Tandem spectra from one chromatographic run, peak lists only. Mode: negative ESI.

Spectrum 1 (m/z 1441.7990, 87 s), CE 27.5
100.6700	96
104.8366	83
130.7012	95
229.3225	97
307.4085	97
473.9961	100

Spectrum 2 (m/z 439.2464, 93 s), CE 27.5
64.0036	27
72.9126	31
91.9753	100
174.0227	40
378.9351	35
431.9308	38

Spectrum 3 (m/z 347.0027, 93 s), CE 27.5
90.9341	13
91.9752	22
141.8802	9
165.1586	10
199.9308	10
257.0085	79
303.0096	14
328.9929	100
347.0043	61

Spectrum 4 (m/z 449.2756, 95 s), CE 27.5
59.9443	68
91.9769	100
98.9050	75
128.9721	77
179.0732	78
183.9895	84
258.7716	75
435.3107	83

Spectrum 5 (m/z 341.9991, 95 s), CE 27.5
91.9773	11
101.9260	30
106.1024	10
156.9676	15
225.9898	16
244.0009	17
254.0202	41
298.0095	100
342.0007	65

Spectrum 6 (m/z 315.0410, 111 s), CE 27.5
57.9981	1
61.9105	1
65.9249	1
91.9767	1
135.0311	1
137.1013	1
199.0310	2
213.9507	1
227.0617	1
271.0519	11
289.0640	3
301.8453	1
315.0419	100

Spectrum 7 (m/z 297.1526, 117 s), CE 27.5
91.9759	1
183.0122	2
279.1968	1
297.1532	100

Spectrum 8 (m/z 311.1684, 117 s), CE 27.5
65.9106	1
91.9756	2
105.1073	1
127.0276	1
197.0291	1
197.1048	1
225.2305	1
293.2125	3
294.1590	1
306.9818	1
311.1691	100

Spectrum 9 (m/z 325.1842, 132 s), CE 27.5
197.0280	1
325.1845	100

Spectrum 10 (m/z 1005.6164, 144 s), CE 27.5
91.9730	22
91.9779	24
227.2029	65
253.2183	100
405.1759	21
405.4035	20
452.2779	79
456.1831	18
473.5777	24
478.2946	74
488.6588	18

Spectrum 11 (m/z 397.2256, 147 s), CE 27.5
51.1041	2
70.8075	2
83.6581	2
91.9760	4
96.9607	5
207.4780	2
230.5632	2
326.4315	2
397.2264	100

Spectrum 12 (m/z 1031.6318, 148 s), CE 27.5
83.9999	6
91.9736	17
91.9788	7
148.0272	6
186.2072	6
224.0701	13
253.2175	100
261.9729	7
262.1234	6
279.2346	27
452.2774	13
478.2950	96
504.3118	11
509.8438	7
623.9676	7

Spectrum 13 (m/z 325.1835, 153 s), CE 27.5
91.9747	1
183.0121	2
325.1846	100

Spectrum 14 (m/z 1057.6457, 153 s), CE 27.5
91.9730	19
136.0235	4
202.9287	4
224.0701	11
242.0790	6
253.2175	66
257.7606	5
279.2332	100
305.9008	5
478.2939	65
504.3098	58

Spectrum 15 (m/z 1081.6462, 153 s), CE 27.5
91.9780	13
224.0699	20
242.0814	10
242.8996	8
253.2176	87
259.2426	8
259.7659	7
303.2328	100
366.9738	6
478.2948	81
524.8214	7
528.3091	79
800.7250	9

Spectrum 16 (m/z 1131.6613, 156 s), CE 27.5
91.9727	4
91.9777	4
224.0697	15
242.0812	6
259.2436	4
279.2328	10
283.2446	2
303.2331	100
327.2336	5
504.3092	8
528.3102	74
539.9429	3
552.3129	10
631.0439	2
692.1031	2
982.9224	2

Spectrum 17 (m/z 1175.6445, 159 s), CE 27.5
91.9730	29
91.9788	25
112.9869	100
114.9369	13
123.8468	13
332.1946	15
521.1013	16
543.8384	15
591.2650	15
592.7145	16
649.4762	18
695.5430	16

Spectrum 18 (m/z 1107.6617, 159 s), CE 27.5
91.9743	3
224.0698	18
242.0803	7
259.2433	6
279.2332	100
303.2331	98
504.3100	80
528.3098	79
528.3906	2

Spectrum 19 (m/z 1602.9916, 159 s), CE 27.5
224.0693	6
242.0806	2
279.2332	78
504.3104	100

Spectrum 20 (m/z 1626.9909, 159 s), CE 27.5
200.4515	2
224.0695	11
242.0807	4
260.2140	3
279.2331	83
303.2328	42
308.8024	3
361.5241	3
395.9319	4
504.3102	100
528.3098	46
654.0172	4
654.4836	4
906.6695	4
1296.9072	4

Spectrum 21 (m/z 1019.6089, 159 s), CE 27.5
91.9754	4
140.0132	2
196.0387	13
214.0496	5
259.2428	8
279.2325	9
303.2331	100
476.2754	2
500.2789	35

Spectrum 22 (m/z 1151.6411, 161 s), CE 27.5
89.0254	13
91.9727	13
91.9787	10
112.9873	100
120.8496	5
279.2327	19
504.3090	25
561.4188	6
799.2211	6

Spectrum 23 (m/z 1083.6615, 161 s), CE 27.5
224.0701	8
242.0797	2
279.2330	100
504.3100	99

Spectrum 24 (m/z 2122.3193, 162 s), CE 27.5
224.0706	5
279.2331	67
279.2624	4
280.2370	6
335.4969	2
458.4362	2
504.3103	100
505.3152	16
564.3298	3
646.4384	3
805.4983	2
855.9988	3

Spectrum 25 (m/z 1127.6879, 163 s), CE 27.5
81.9701	9
89.0253	100
91.9736	21
99.0448	10
122.8761	13
279.2335	25
307.7809	10
460.9230	12
504.3074	25
640.2659	13

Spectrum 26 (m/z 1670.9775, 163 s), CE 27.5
215.1801	31
254.2354	42
279.2324	83
377.5032	49
504.3098	100
1168.2441	56
1511.0223	55

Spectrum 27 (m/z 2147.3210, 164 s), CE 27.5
172.3057	12
258.9937	15
279.2331	59
284.8990	16
504.3067	100
528.3081	26
605.0717	19
823.5502	19
834.1011	21
851.5520	20
916.8087	21
1412.1733	21

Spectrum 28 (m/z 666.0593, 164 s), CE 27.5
87.9647	12
91.9764	45
219.0891	13
451.2424	14
666.0589	100

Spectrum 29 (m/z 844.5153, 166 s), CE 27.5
91.9778	26
139.8925	16
325.1824	100
461.0571	21

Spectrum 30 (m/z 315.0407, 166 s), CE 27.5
91.9778	4
248.7559	3
271.0511	13
289.0620	6
315.0419	100

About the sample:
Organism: Mus musculus
MS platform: Thermo Q Exactive Orbitrap
Treatment: vehicle
Material: blood plasma
Medium: linoleic acid-enriched diet
Sample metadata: diet: LA; chromatography: Reversed phase; Thermo Acclaim C30 (150 x 2.1mm,3um); sample source: Plasma
Project: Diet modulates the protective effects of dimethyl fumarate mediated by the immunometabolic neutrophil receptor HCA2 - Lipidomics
